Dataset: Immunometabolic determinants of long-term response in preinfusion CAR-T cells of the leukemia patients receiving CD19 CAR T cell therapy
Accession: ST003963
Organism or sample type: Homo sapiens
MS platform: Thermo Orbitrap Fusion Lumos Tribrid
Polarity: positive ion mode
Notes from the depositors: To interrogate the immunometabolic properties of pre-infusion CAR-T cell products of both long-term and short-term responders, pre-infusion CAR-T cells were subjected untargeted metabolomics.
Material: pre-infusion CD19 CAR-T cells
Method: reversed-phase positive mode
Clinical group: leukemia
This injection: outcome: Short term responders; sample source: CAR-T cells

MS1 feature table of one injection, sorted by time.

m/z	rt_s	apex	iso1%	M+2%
191.093	601	2.1e5	-	-
125.071	602	8.5e5	-	-
161.082	602	1.5e6	-	-
138.102	602	1.5e6	7	-
179.093	602	1.3e6	10	-
138.066	602	7.5e5	-	-
181.108	602	6.9e5	-	-
165.077	602	6.8e5	-	-
148.087	602	6.7e5	-	-
167.093	602	6.4e5	-	-
109.076	602	5.8e5	-	-
154.097	602	5.7e5	-	-
121.063	602	5.3e5	-	-
139.074	602	5.2e5	-	-
520.509	602	4.2e5	-	-
429.089	602	4.1e5	-	-
575.504	602	3.9e5	-	-
125.084	602	3.9e5	-	-
183.088	602	3.8e5	-	-
994.746	602	3.5e5	-	-
149.095	602	3.2e5	-	-
503.108	602	3.1e5	-	-
1059.780	602	2.2e5	115	-
227.104	602	2.2e5	-	-
1000.287	602	2.1e5	-	-
921.823	602	1.9e5	-	-
178.134	602	1.9e5	-	-
467.373	602	1.8e5	-	-
142.061	602	1.8e5	-	-
245.249	602	1.8e5	-	-
204.088	602	1.8e5	-	-
227.219	602	1.7e5	-	-
619.530	602	1.7e5	-	-
790.622	602	1.7e5	-	-
309.279	602	1.7e5	-	-
593.514	602	1.7e5	-	-
150.066	602	1.7e5	-	-
137.082	603	1.2e6	-	-
144.077	603	2.4e5	-	-
168.113	603	2.3e5	-	-
156.113	603	1.8e5	-	-
433.351	604	4.2e5	-	-
251.047	604	2.4e5	-	-
167.118	604	2.1e5	-	-
439.324	604	1.8e5	-	-
214.253	604	1.8e5	-	-
124.052	604	4.5e5	-	-
862.165	604	1.7e5	-	-
193.108	605	2.9e5	-	-
607.458	606	9.0e5	66	-
126.066	606	3.9e5	-	-
164.093	606	2.6e5	-	-
217.120	607	1.4e6	-	-
150.103	607	9.6e5	-	-
128.082	607	8.9e5	-	-
178.285	607	5.4e5	-	-
313.274	607	5.1e5	-	-
123.067	607	4.1e5	-	-
270.146	607	2.2e5	-	-
133.076	607	1.7e5	-	-
354.337	608	1.9e5	-	-
123.079	609	1.2e6	-	-
124.091	610	2.6e5	-	-
178.285	610	7.5e5	-	-
385.347	610	2.6e5	-	-
672.526	610	2.0e5	-	-
970.864	610	1.7e5	-	-
906.774	610	1.7e5	-	-
584.474	612	4.7e5	31	-
628.500	612	3.7e5	44	-
884.681	612	1.9e5	-	-
927.268	612	1.8e5	-	-
256.264	613	1.2e6	19	-
118.123	613	5.5e5	-	-
798.562	613	2.7e5	-	-
776.579	613	2.2e5	-	-
745.596	613	2.0e5	-	-
540.447	613	5.4e5	30	-
881.756	613	3.7e5	59	-
851.788	613	3.5e5	-	-
771.611	613	2.7e5	53	-
911.730	613	2.7e5	-	-
897.750	613	2.5e5	-	-
790.531	613	2.5e5	-	-
895.735	613	2.1e5	78	-
929.741	613	2.1e5	-	-
975.820	613	2.0e5	-	-
1038.771	613	2.0e5	-	-
331.285	614	4.8e5	-	-
691.530	614	2.7e5	-	-
178.282	614	2.4e5	-	-
313.274	615	1.1e6	20	-
519.139	615	2.4e5	-	-
136.087	615	1.5e6	-	-
367.246	615	9.4e5	20	-
223.064	615	5.5e5	-	-
356.070	615	5.3e5	-	-
327.253	615	3.7e5	-	-
457.350	615	2.3e5	-	-
383.241	615	2.2e5	-	-
496.421	616	6.8e5	28	-
452.395	616	5.7e5	37	-
408.369	616	4.7e5	-	-
282.279	616	2.6e5	-	-
124.052	616	3.6e5	-	-
178.285	617	6.2e5	-	-
336.326	618	6.9e5	-	-
376.319	618	5.6e5	-	-
354.337	619	1.0e6	24	-
636.479	619	7.5e5	81	-
195.088	619	3.9e5	-	-
395.363	619	2.0e5	-	-
166.109	619	1.7e5	-	-
230.140	619	2.0e5	-	-
369.298	619	1.7e5	-	-
256.264	620	7.9e5	-	-
114.073	620	2.5e5	-	-
245.249	620	2.5e5	-	-
1072.306	620	2.0e5	-	-
628.500	620	1.9e5	-	-
140.082	621	1.5e6	-	-
268.239	621	3.8e5	-	-
268.232	621	1.7e5	-	-
178.283	622	5.6e5	-	-
124.052	622	4.4e5	-	-
129.066	622	4.2e5	-	-
474.313	622	2.5e5	-	-
851.252	623	3.0e5	-	-
1074.304	623	2.6e5	71	59
1082.295	623	2.2e5	-	-
665.433	623	2.2e5	-	-
226.180	624	8.6e5	-	-
228.196	624	5.9e5	-	-
209.154	624	3.1e5	-	-
1073.307	624	2.2e5	-	-
191.143	624	2.0e5	-	-
926.838	624	1.9e5	-	-
123.080	624	4.2e5	-	-
112.087	625	1.4e6	-	-
683.347	625	7.8e5	38	-
325.292	625	5.8e5	22	-
137.096	625	1.7e5	-	-
586.439	625	1.8e5	-	-
190.109	626	1.1e6	-	-
137.082	626	1.1e6	-	-
756.395	626	9.6e5	43	-
176.093	626	8.8e5	-	-
229.120	626	4.2e5	-	-
135.066	626	3.8e5	-	-
169.108	626	3.4e5	-	-
219.135	626	3.0e5	-	-
241.120	626	2.9e5	-	-
206.104	626	2.9e5	-	-
256.131	626	2.6e5	-	-
215.104	626	2.5e5	-	-
218.104	626	2.4e5	-	-
152.101	626	2.3e5	-	-
220.156	626	2.3e5	-	-
183.124	626	1.9e5	-	-
258.146	626	1.9e5	-	-
193.145	626	1.9e5	-	-
166.134	626	1.9e5	-	-
268.263	626	1.8e5	-	-
302.251	626	1.8e5	-	-
893.798	626	1.8e5	-	-
211.133	626	1.7e5	-	-
111.092	628	1.1e6	-	-
493.389	628	1.7e5	-	-
244.191	629	3.4e5	-	-
270.261	629	3.8e5	-	-
884.681	629	2.0e5	-	-
137.082	630	1.1e6	-	-
243.135	630	3.3e5	-	-
665.500	631	9.3e5	64	-
134.071	631	7.0e5	-	-
120.056	631	4.8e5	-	-
125.082	631	4.2e5	-	-
173.082	631	3.3e5	-	-
120.011	631	2.9e5	-	-
1226.808	631	2.6e5	-	-
924.787	631	2.4e5	-	-
203.129	631	2.1e5	-	-
503.108	631	1.7e5	-	-
137.090	631	1.7e5	-	-
202.089	632	2.7e5	-	-
637.305	633	6.1e5	37	-
654.332	633	6.0e5	35	-
966.630	634	2.1e5	58	-
178.109	635	9.3e5	-	-
177.114	635	8.7e5	-	-
156.077	635	6.7e5	-	-
170.092	635	5.5e5	-	-
231.135	635	4.1e5	-	-
195.088	635	3.6e5	-	-
203.104	635	3.3e5	-	-
208.119	635	2.5e5	-	-
194.104	635	2.0e5	-	-
158.092	635	1.8e5	-	-
154.134	635	1.7e5	-	-
192.124	635	9.4e5	-	-
